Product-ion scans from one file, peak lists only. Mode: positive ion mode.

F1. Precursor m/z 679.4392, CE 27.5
#	peak_mz	Int.
1	100.1124	3
2	351.2139	100
3	352.2175	2

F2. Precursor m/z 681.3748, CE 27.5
#	peak_mz	Int.
1	69.0343	2
2	138.1278	3
3	154.1226	2
4	250.1803	8
5	278.1754	100
6	278.2110	29
7	279.1786	4
8	404.2069	3

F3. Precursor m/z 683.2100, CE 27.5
#	peak_mz	Int.
1	59.0283	2
2	69.0342	3
3	84.0815	2
4	105.0704	2
5	110.9411	2
6	137.0602	2
7	163.0397	5
8	164.0430	2
9	173.8090	2
10	186.1203	2
11	241.0865	4
12	242.0909	3
13	329.9427	2
14	683.2140	100

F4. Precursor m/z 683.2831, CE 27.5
#	peak_mz	Int.
1	85.0292	2
2	114.0593	1
3	127.0391	2
4	131.0497	2
5	135.0444	1
6	137.0592	1
7	145.0507	1
8	157.0655	1
9	165.1931	1
10	167.0704	2
11	176.0437	2
12	201.0525	3
13	216.0759	20
14	217.0836	3
15	232.0696	6
16	390.2338	1
17	459.1802	5
18	471.1783	1
19	489.1891	40
20	490.1931	6
21	677.7091	1
22	683.2828	100

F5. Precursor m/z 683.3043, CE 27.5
#	peak_mz	Int.
1	61.0293	1
2	67.0551	2
3	69.0343	1
4	79.0549	1
5	81.0341	1
6	81.0706	1
7	85.0290	1
8	91.0397	1
9	91.0549	1
10	93.0705	1
11	105.0704	1
12	107.0861	1
13	109.1018	1
14	133.1013	1
15	135.1173	1
16	137.0600	1
17	229.1441	1
18	439.1965	1
19	455.1845	1
20	522.3804	1
21	665.3149	2
22	683.3063	100

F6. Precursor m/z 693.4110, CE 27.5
#	peak_mz	Int.
1	81.0706	2
2	276.1959	2
3	278.2114	100
4	279.2146	4

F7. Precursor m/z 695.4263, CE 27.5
#	peak_mz	Int.
1	204.1748	3
2	255.0651	7
3	278.2113	100
4	279.2147	4

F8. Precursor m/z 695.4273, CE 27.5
#	peak_mz	Int.
1	70.0659	3
2	84.0814	3
3	96.0813	3
4	138.1278	10
5	276.1960	4
6	277.1992	5
7	278.2114	100
8	279.2147	4

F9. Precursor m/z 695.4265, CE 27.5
#	peak_mz	Int.
1	81.0706	2
2	204.1747	2
3	255.0652	12
4	261.1266	2
5	278.2113	100
6	279.2148	4

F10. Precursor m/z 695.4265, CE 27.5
#	peak_mz	Int.
1	81.0706	2
2	204.1747	2
3	255.0652	12
4	261.1266	2
5	278.2113	100
6	279.2148	4

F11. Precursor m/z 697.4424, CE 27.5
#	peak_mz	Int.
1	206.1905	4
2	280.2271	100
3	281.2304	6

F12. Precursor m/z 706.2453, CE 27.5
#	peak_mz	Int.
1	146.0600	100
2	147.0635	2
3	160.0756	5
4	188.0706	8
5	192.0655	18
6	234.0759	3
7	308.1126	2
8	318.0969	4
9	336.1075	14
10	527.1657	2

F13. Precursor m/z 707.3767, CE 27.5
#	peak_mz	Int.
1	60.0816	2
2	67.0552	1
3	71.0737	1
4	81.0708	1
5	86.0971	11
6	87.0448	2
7	87.1006	1
8	91.0549	1
9	95.0861	1
10	98.9848	2
11	104.1072	1
12	105.0703	1
13	125.0001	7
14	184.0735	33
15	185.0768	5
16	320.1850	1
17	707.3750	100

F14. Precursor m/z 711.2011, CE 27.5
#	peak_mz	Int.
1	94.9302	5
2	96.9284	2
3	173.1244	1
4	210.8935	1
5	237.9359	1
6	256.9251	1
7	272.8982	2
8	276.9140	1
9	310.0693	1
10	323.9777	1
11	338.8732	1
12	454.9059	1
13	510.8498	1
14	512.8589	3
15	514.8586	1
16	538.4417	1
17	711.2007	100

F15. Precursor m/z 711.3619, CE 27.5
#	peak_mz	Int.
1	85.0291	3
2	162.1278	3
3	236.1644	14
4	264.1596	8
5	320.1858	6
6	338.1959	100
7	339.1992	4

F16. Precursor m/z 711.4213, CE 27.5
#	peak_mz	Int.
1	69.0343	3
2	70.0659	2
3	71.0500	2
4	111.0808	3
5	139.0754	4
6	182.1178	2
7	392.2429	100
8	393.2464	5

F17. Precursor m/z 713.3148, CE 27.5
#	peak_mz	Int.
1	61.0429	2
2	69.0898	14
3	79.0549	3
4	91.0550	2
5	105.0698	3
6	109.1019	3
7	199.9244	2
8	390.0008	2
9	401.1581	3
10	403.1637	2
11	445.1420	3
12	457.9945	2
13	500.2021	5
14	501.1748	4
15	557.2336	5
16	584.2939	3
17	612.2927	26
18	641.2937	100
19	642.2912	9
20	644.2766	5
21	713.3127	69

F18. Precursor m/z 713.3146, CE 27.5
#	peak_mz	Int.
1	58.0159	2
2	69.0709	2
3	91.0547	5
4	121.1015	2
5	129.0707	2
6	131.0860	3
7	210.9016	2
8	283.0061	2
9	321.1046	2
10	401.1566	3
11	429.1488	3
12	441.1882	3
13	467.1886	2
14	500.1983	4
15	501.1733	4
16	515.1829	2
17	557.2372	5
18	612.2896	23
19	641.2946	100
20	642.2938	8
21	644.2800	5
22	713.3138	76

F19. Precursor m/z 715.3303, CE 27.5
#	peak_mz	Int.
1	58.9133	1
2	67.0404	1
3	92.0500	1
4	104.1075	2
5	142.1772	1
6	170.9971	1
7	242.2177	1
8	259.9036	1
9	275.1098	1
10	295.9846	1
11	323.9153	1
12	384.1551	1
13	447.3380	1
14	599.4980	1
15	715.3299	100

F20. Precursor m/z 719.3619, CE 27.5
#	peak_mz	Int.
1	91.0544	1
2	93.0711	1
3	121.0654	1
4	321.0497	1
5	367.2144	1
6	719.3615	100

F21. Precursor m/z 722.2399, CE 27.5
#	peak_mz	Int.
1	85.0290	6
2	134.0599	4
3	146.0600	7
4	148.0392	5
5	148.0756	4
6	158.0601	6
7	162.0549	23
8	174.0550	7
9	176.0707	3
10	186.0549	77
11	187.0585	3
12	190.0498	67
13	202.0498	35
14	204.0655	66
15	220.0603	5
16	230.0446	3
17	248.0553	100
18	249.0590	3
19	352.1026	11
20	381.1085	5
21	410.1080	65
22	411.1104	3

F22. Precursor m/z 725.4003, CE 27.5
#	peak_mz	Int.
1	84.0814	5
2	111.0808	2
3	124.0885	2
4	137.0597	8
5	221.1172	5
6	290.1748	80
7	291.1779	3
8	388.2117	7
9	406.2221	100
10	407.2256	7

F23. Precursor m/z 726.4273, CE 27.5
#	peak_mz	Int.
1	67.0575	9
2	71.0483	7
3	79.0532	8
4	81.0324	14
5	81.0688	9
6	83.0844	5
7	91.0530	11
8	93.0686	9
9	95.0478	9
10	95.0842	7
11	105.0683	6
12	107.0475	5
13	107.0839	6
14	109.0632	6
15	109.0995	17
16	119.0837	8
17	121.0630	6
18	131.0836	5
19	267.1591	9
20	421.2587	14
21	429.2631	6
22	447.2742	100

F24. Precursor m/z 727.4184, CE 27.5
#	peak_mz	Int.
1	69.0342	2
2	70.0659	2
3	71.0499	2
4	99.0445	3
5	136.1122	3
6	137.0598	5
7	182.1176	4
8	390.2273	13
9	408.2378	100
10	409.2404	4

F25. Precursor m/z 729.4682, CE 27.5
#	peak_mz	Int.
1	55.0551	3
2	56.0504	4
3	60.0453	69
4	67.0551	5
5	69.0706	3
6	81.0705	6
7	83.0864	2
8	93.0705	2
9	95.0861	5
10	109.1017	3
11	155.0340	3
12	280.2632	8
13	298.2741	9
14	316.2845	100
15	317.2879	3
16	414.1911	3

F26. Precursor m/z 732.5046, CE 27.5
#	peak_mz	Int.
1	55.0551	2
2	56.0504	5
3	57.0708	2
4	60.0453	66
5	67.0551	3
6	69.0707	3
7	81.0705	2
8	95.0862	2
9	264.2687	2
10	270.2792	2
11	282.2792	10
12	300.2897	9
13	318.3001	100
14	319.3034	4

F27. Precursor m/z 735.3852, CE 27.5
#	peak_mz	Int.
1	67.0551	2
2	69.0343	6
3	70.0659	9
4	84.0814	5
5	136.1122	7
6	164.1437	3
7	247.0967	3
8	249.1124	5
9	318.1699	100
10	319.1732	5
11	735.3843	3

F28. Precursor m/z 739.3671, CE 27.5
#	peak_mz	Int.
1	55.0553	1
2	67.0551	2
3	69.0343	1
4	69.0705	1
5	79.0552	2
6	81.0338	2
7	81.0706	2
8	83.0862	1
9	85.0293	1
10	91.0550	1
11	93.0706	1
12	95.0497	1
13	97.0284	1
14	105.0705	1
15	107.0861	1
16	109.1013	1
17	119.0862	2
18	275.2020	1
19	541.3584	1
20	555.0098	1
21	637.3200	3
22	739.3662	100

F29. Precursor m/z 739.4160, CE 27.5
#	peak_mz	Int.
1	70.0659	3
2	167.0704	7
3	182.1176	3
4	292.1903	6
5	420.2379	100
6	421.2415	5

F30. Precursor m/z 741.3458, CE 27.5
#	peak_mz	Int.
1	67.0552	1
2	69.0345	1
3	69.0707	1
4	79.0552	1
5	81.0342	1
6	81.0707	1
7	85.0289	1
8	105.0707	1
9	221.1555	1
10	255.2947	1
11	267.0900	1
12	354.8416	1
13	485.1693	1
14	616.0825	1
15	741.3454	100

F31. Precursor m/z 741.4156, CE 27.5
#	peak_mz	Int.
1	55.0549	1
2	57.0707	1
3	61.0293	1
4	61.9632	1
5	67.0551	1
6	69.0344	1
7	79.0548	2
8	81.0707	1
9	83.0863	1
10	85.0291	1
11	93.0708	1
12	95.0500	1
13	95.0861	1
14	97.0293	1
15	102.9946	1
16	107.0859	1
17	195.8198	1
18	218.2176	1
19	330.2880	1
20	467.1868	1
21	485.1974	1
22	741.4210	100

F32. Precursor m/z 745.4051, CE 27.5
#	peak_mz	Int.
1	138.1278	5
2	243.1024	2
3	245.1174	5
4	358.2012	100
5	359.2045	4

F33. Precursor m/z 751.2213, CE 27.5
#	peak_mz	Int.
1	70.0659	1
2	119.0497	1
3	131.0496	1
4	145.0283	1
5	147.0440	1
6	172.0494	1
7	175.0368	3
8	177.0553	2
9	185.0425	1
10	201.0525	1
11	202.0613	1
12	216.0391	2
13	364.2136	1
14	365.1208	4
15	557.1637	1
16	589.1681	3
17	751.2203	100

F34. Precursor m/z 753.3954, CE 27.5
#	peak_mz	Int.
1	70.0659	4
2	84.0814	7
3	122.0967	2
4	138.1277	2
5	162.1275	3
6	182.1175	2
7	222.1486	3
8	236.1644	13
9	320.1855	53
10	360.1807	2
11	404.2069	3
12	434.2171	100
13	435.2204	4

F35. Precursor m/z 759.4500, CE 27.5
#	peak_mz	Int.
1	67.0535	3
2	85.0272	3
3	91.0377	2
4	97.0269	2
5	109.0995	5
6	413.1779	11
7	497.3081	7
8	669.4182	100
9	670.4211	5
10	759.4455	13

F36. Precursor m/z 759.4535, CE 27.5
#	peak_mz	Int.
1	57.0708	2
2	61.0293	4
3	67.0550	5
4	69.0343	3
5	73.0292	4
6	81.0706	2
7	85.0291	5
8	91.0396	3
9	95.0861	2
10	97.0290	4
11	109.1015	6
12	173.1177	2
13	243.0834	2
14	413.1782	13
15	497.3096	6
16	669.4182	100
17	670.4212	5

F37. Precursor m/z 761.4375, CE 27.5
#	peak_mz	Int.
1	67.0551	3
2	69.0343	6
3	70.0659	2
4	110.0967	3
5	126.1279	5
6	138.0914	5
7	249.1121	4
8	374.2324	100
9	375.2363	4
10	388.2115	15

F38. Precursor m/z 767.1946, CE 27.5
#	peak_mz	Int.
1	70.0659	8
2	74.0247	4
3	86.0396	3
4	86.0971	7
5	87.0562	5
6	111.9494	3
7	132.0664	3
8	132.1020	4
9	133.0611	13
10	210.1519	3
11	378.2627	9
12	379.2663	8
13	545.6691	3
14	662.1226	3
15	744.0894	3
16	767.1931	100

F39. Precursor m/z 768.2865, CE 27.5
#	peak_mz	Int.
1	122.0967	4
2	134.0966	10
3	161.1198	3
4	162.1280	4
5	163.0389	3
6	232.1330	3
7	234.1479	3
8	240.1386	2
9	260.1646	20
10	288.1595	9
11	316.1546	14
12	340.1907	14
13	356.1490	24
14	356.1871	7
15	372.1798	9
16	387.2041	9
17	399.1667	7
18	400.1767	4
19	414.1910	100
20	415.1974	11
21	416.2068	21
22	576.2228	44

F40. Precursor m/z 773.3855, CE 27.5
#	peak_mz	Int.
1	84.0814	12
2	122.0966	3
3	136.1122	2
4	137.1200	2
5	210.1489	18
6	236.1645	4
7	264.1594	2
8	320.1856	11
9	338.1959	100
10	339.1993	3
11	436.1965	7

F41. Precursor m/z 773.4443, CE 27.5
#	peak_mz	Int.
1	70.1002	2
2	78.8945	1
3	81.9473	1
4	93.0704	1
5	107.0854	1
6	234.1497	1
7	386.1983	3
8	617.5317	1
9	669.4240	2
10	773.4445	100

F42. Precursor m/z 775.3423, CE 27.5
#	peak_mz	Int.
1	56.9656	20
2	98.9758	78
3	110.9756	19
4	112.9912	21
5	116.9862	28
6	128.9860	17
7	131.0017	34
8	143.0017	18
9	149.0122	33
10	158.9965	34
11	170.9965	42
12	177.0070	31
13	189.0070	33
14	219.0180	23
15	261.0278	23
16	279.0386	27
17	293.0544	41
18	317.1787	25
19	321.0492	100
20	437.0966	28
21	455.1067	54
22	715.3212	63

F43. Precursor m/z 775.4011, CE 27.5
#	peak_mz	Int.
1	69.0343	5
2	70.0659	2
3	111.0808	25
4	206.1539	6
5	234.1488	41
6	294.2062	2
7	308.1854	14
8	322.2011	43
9	340.2117	100
10	341.2156	3
11	356.2070	2
12	436.1956	4

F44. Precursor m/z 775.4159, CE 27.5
#	peak_mz	Int.
1	96.0813	2
2	138.1278	6
3	275.1278	4
4	388.2116	100
5	389.2154	2

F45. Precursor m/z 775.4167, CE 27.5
#	peak_mz	Int.
1	67.0545	2
2	69.0337	4
3	79.0549	2
4	81.0706	2
5	91.0549	3
6	93.0704	2
7	96.0813	4
8	105.0704	3
9	120.0812	2
10	136.1121	3
11	138.1279	10
12	162.1280	4
13	176.1437	3
14	204.1384	15
15	260.1646	3
16	273.1125	3
17	275.1280	8
18	388.2119	100
19	389.2152	5
20	775.4162	73

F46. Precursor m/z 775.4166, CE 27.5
#	peak_mz	Int.
1	67.0551	2
2	69.0343	3
3	79.0551	2
4	81.0706	2
5	91.0548	3
6	93.0704	3
7	96.0813	5
8	105.0704	2
9	120.0811	2
10	136.1121	3
11	138.1278	11
12	162.1278	5
13	176.1434	3
14	204.1384	16
15	260.1652	3
16	273.1122	4
17	275.1277	9
18	388.2118	100
19	389.2155	5
20	775.4160	63

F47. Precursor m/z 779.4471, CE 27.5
#	peak_mz	Int.
1	69.0343	4
2	70.0659	2
3	71.0499	2
4	111.0808	3
5	139.0753	3
6	182.1176	2
7	390.2273	5
8	391.2310	4
9	392.2426	100
10	393.2458	4

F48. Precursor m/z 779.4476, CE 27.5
#	peak_mz	Int.
1	69.0343	3
2	71.0500	2
3	111.0808	3
4	139.0755	3
5	390.2274	6
6	391.2309	3
7	392.2428	100
8	393.2464	3

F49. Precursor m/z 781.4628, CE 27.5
#	peak_mz	Int.
1	69.0343	7
2	70.0659	5
3	71.0499	4
4	81.0706	4
5	84.0812	2
6	99.0444	2
7	111.0807	4
8	122.0968	4
9	136.1119	2
10	137.0596	7
11	139.0754	4
12	150.0912	4
13	168.1023	3
14	182.1175	5
15	236.1641	4
16	264.1963	2
17	292.1905	2
18	390.2273	96
19	391.2305	16
20	392.2423	100
21	393.2448	5

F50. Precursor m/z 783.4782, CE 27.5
#	peak_mz	Int.
1	69.0343	3
2	70.0659	6
3	71.0499	2
4	111.0810	2
5	139.0757	2
6	390.2257	4
7	391.2309	6
8	392.2428	100
9	393.2457	10
10	394.2504	7
11	395.2528	3

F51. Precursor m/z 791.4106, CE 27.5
#	peak_mz	Int.
1	69.0343	2
2	96.0813	2
3	138.1277	5
4	204.1383	5
5	273.1124	2
6	275.1278	2
7	388.2118	49
8	389.2159	2
9	404.2066	100
10	405.2098	5

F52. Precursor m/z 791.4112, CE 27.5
#	peak_mz	Int.
1	69.0343	3
2	80.0503	3
3	81.0706	6
4	84.0814	4
5	93.0705	2
6	122.0968	3
7	126.0914	3
8	134.0966	3
9	137.0599	5
10	150.0914	5
11	152.1071	8
12	168.1022	3
13	182.1177	19
14	222.1492	2
15	314.1748	3
16	370.2026	2
17	388.2120	100
18	389.2153	3
19	404.2069	23

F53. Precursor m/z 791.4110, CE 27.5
#	peak_mz	Int.
1	69.0342	2
2	81.0705	8
3	84.0813	3
4	109.0652	2
5	122.0967	3
6	134.0964	3
7	137.0597	7
8	150.0914	4
9	152.1070	12
10	168.1020	2
11	182.1176	22
12	204.1384	4
13	205.1411	2
14	222.1489	2
15	370.2015	2
16	388.2116	100
17	389.2151	3
18	404.2066	4

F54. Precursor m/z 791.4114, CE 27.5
#	peak_mz	Int.
1	69.0342	2
2	138.1278	5
3	204.1383	6
4	273.1124	3
5	275.1278	3
6	388.2117	56
7	389.2159	2
8	404.2066	100
9	405.2098	5

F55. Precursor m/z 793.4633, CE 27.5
#	peak_mz	Int.
1	136.1121	3
2	180.1746	3
3	206.1904	2
4	236.1643	3
5	302.2114	3
6	376.2480	100
7	377.2514	4

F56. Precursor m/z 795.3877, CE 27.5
#	peak_mz	Int.
1	61.0293	1
2	67.0551	1
3	69.0343	1
4	69.0708	1
5	79.0549	2
6	81.0342	2
7	81.0706	2
8	85.0292	1
9	91.0549	2
10	93.0706	1
11	95.0860	1
12	97.0291	1
13	105.0704	1
14	149.0239	1
15	204.1382	1
16	205.1427	1
17	243.0836	1
18	267.0914	1
19	285.1013	1
20	389.2175	1
21	777.4076	2
22	795.3970	100

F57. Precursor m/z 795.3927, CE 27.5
#	peak_mz	Int.
1	61.0293	1
2	67.0551	1
3	69.0344	1
4	73.0292	1
5	79.0550	1
6	81.0341	1
7	81.0704	1
8	85.0291	1
9	91.0548	1
10	93.0706	1
11	97.0291	1
12	149.0238	1
13	200.2011	1
14	243.0853	1
15	443.1900	1
16	469.2057	1
17	485.1747	1
18	487.2141	1
19	549.2666	1
20	693.3457	2
21	777.4048	1
22	795.3982	100

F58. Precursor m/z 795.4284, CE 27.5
#	peak_mz	Int.
1	535.2733	1
2	691.4005	3
3	795.4286	100

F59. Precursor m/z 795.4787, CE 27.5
#	peak_mz	Int.
1	70.0659	3
2	136.1121	5
3	236.1645	3
4	304.2267	3
5	360.2533	7
6	378.2637	100
7	379.2675	5

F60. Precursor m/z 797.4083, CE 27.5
#	peak_mz	Int.
1	410.1940	6
2	707.3765	100
3	708.3785	6
4	797.3966	14

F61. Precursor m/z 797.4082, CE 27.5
#	peak_mz	Int.
1	410.1933	8
2	707.3768	100
3	708.3799	6
4	797.3992	18

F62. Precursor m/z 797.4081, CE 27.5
#	peak_mz	Int.
1	410.1930	3
2	707.3766	100
3	708.3803	6
4	797.4003	14

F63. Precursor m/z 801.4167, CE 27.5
#	peak_mz	Int.
1	205.1589	2
2	292.1907	6
3	294.2065	3
4	310.2012	7
5	336.2168	2
6	338.2325	14
7	364.2115	23
8	366.2276	8
9	382.2221	100
10	383.2264	3
11	420.2015	2

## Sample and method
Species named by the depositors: Stemona japonica
MS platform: Q Exactive
Title: Reference metabolome of Stemona japonica, several tissues, redundant spectra removed
